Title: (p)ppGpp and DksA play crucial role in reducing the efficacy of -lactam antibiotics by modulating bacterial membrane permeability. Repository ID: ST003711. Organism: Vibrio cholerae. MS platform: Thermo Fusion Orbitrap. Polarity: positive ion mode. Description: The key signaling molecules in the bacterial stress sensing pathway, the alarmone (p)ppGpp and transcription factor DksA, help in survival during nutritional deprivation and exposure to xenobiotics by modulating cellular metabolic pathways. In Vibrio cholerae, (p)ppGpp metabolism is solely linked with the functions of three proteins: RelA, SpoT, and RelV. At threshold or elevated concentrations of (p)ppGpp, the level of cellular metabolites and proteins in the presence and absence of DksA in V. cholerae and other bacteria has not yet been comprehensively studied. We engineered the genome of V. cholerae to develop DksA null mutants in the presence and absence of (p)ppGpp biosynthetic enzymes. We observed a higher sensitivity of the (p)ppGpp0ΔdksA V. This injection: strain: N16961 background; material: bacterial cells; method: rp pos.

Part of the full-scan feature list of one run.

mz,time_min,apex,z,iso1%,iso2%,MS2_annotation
552.414,11.59,5.6e4,-,-,-,
228.232,11.62,1.5e5,-,-,-,
716.523,11.65,2.2e7,1,43,11,PE 34:2; C39H74NO8P [M+H]+
391.285,11.65,6.4e5,1,25,3,
354.669,11.65,8.7e4,-,-,-,
353.266,11.68,3.3e7,1,21,2,
331.285,11.68,9.2e6,1,20,2,
683.543,11.68,6.8e6,1,41,9,
348.311,11.68,5.5e6,1,21,2,MG 16:0; C19H38O4 [M+NH4]+
313.274,11.68,3.4e6,1,20,2,C19H37O3+
515.396,11.68,1.3e6,2,64,-,
680.535,11.68,9.6e5,2,89,-,
369.240,11.68,8.8e5,1,21,7,
708.015,11.68,6.1e5,2,91,-,
745.515,11.68,4.8e5,1,40,46,
413.266,11.68,4.1e5,1,25,-,
399.260,11.68,3.9e5,1,24,14,
575.504,11.68,3.3e5,1,39,-,
507.407,11.68,3.1e5,2,66,-,
744.554,11.68,2.7e5,1,46,12,
282.280,11.68,2.2e5,1,23,-,
431.209,11.68,2.1e5,1,18,46,
743.544,11.68,1.9e5,-,-,-,
407.276,11.68,1.6e5,1,26,-,
730.539,11.68,1.5e5,1,40,10,
678.507,11.68,1.2e5,1,49,-,
700.026,11.68,1.1e5,2,108,-,
350.259,11.68,1.1e5,-,-,-,
239.237,11.68,1.1e5,-,-,-,
716.002,11.68,1.0e5,-,-,-,
900.634,11.68,8.3e4,2,95,-,
695.007,11.68,8.3e4,-,-,-,
271.263,11.68,6.1e4,-,-,-,
376.342,11.68,5.1e4,-,-,-,
415.237,11.71,1.9e6,1,21,3,
542.877,11.71,3.5e5,2,63,-,
721.501,11.71,3.4e5,1,43,13,C38H73O10P [M+H]+
523.472,11.71,2.4e5,1,36,-,C33H64O5 [M+H-H2O]+
534.888,11.71,7.7e4,2,73,-,
340.357,11.71,6.2e4,1,27,-,
439.203,11.71,5.1e4,-,-,-,
270.279,11.74,8.4e4,-,-,-,
529.869,11.74,6.9e4,2,52,-,
712.513,11.74,5.3e4,-,-,-,
87.081,11.77,1.2e5,-,-,-,C5H11O+
496.421,11.77,5.3e4,1,27,-,
540.447,11.77,5.0e4,-,-,-,
377.739,11.80,8.4e5,2,42,-,
743.483,11.80,3.3e5,1,41,9,C38H73O10P [M+Na]+
738.528,11.80,2.3e5,1,39,9,C38H73O10P [M+NH4]+
769.499,11.80,1.7e5,1,48,11,C40H75O10P [M+Na]+
735.496,11.80,1.3e5,1,33,-,
764.544,11.80,1.3e5,1,47,11,
748.521,11.80,8.3e4,1,26,-,
457.350,11.80,6.3e4,1,25,-,
722.488,11.80,6.1e4,2,88,-,
364.731,11.83,2.6e5,2,39,-,
712.489,11.83,1.3e5,-,-,-,
547.472,11.83,9.0e4,1,40,-,
695.486,11.83,6.6e4,-,-,-,
737.985,11.83,5.7e4,2,68,-,
759.448,11.86,1.3e5,1,39,10,
785.463,11.86,6.3e4,1,48,-,
719.487,11.86,5.1e4,1,48,-,
512.504,11.92,2.7e5,1,37,7,C32H66NO3+
393.298,11.92,6.0e4,1,22,-,
116.986,11.98,1.3e6,1,2,1,
134.997,11.98,5.2e5,1,2,-,
101.003,11.98,7.3e4,-,-,-,
101.008,11.98,6.0e4,-,-,-,
166.985,11.98,5.1e4,-,-,-,
162.991,12.01,1.1e5,-,-,-,
149.012,12.04,5.3e5,1,4,-,
84.960,12.04,4.8e5,1,1,-,
301.169,12.04,1.6e5,1,16,-,
155.030,12.04,1.4e5,-,-,-,
102.970,12.04,1.3e5,-,-,-,
140.953,12.04,7.4e4,-,-,-,
141.014,12.04,6.1e4,-,-,-,
297.240,12.07,3.5e5,1,17,-,
133.035,12.07,2.6e5,1,4,16,
127.035,12.07,1.3e5,-,-,-,
119.019,12.07,9.9e4,1,16,-,
283.224,12.10,1.9e5,-,-,-,C15H32NaO3+
309.204,12.10,9.5e4,-,-,-,
185.115,12.10,5.2e4,-,-,-,
114.091,12.24,4.4e5,-,-,-,C6H12NO+
137.133,12.39,4.4e5,-,-,-,
149.003,12.39,4.0e5,1,4,-,
163.977,12.39,2.0e5,-,-,-,
125.039,12.39,1.7e5,1,4,-,
167.013,12.39,9.2e4,-,-,-,
153.034,12.42,8.7e4,-,-,-,
164.984,12.42,7.2e4,-,-,-,
118.979,12.42,6.4e4,-,-,-,
181.029,12.45,7.3e4,-,-,-,
116.986,12.48,5.4e5,-,-,-,
125.039,12.48,1.7e5,1,3,-,
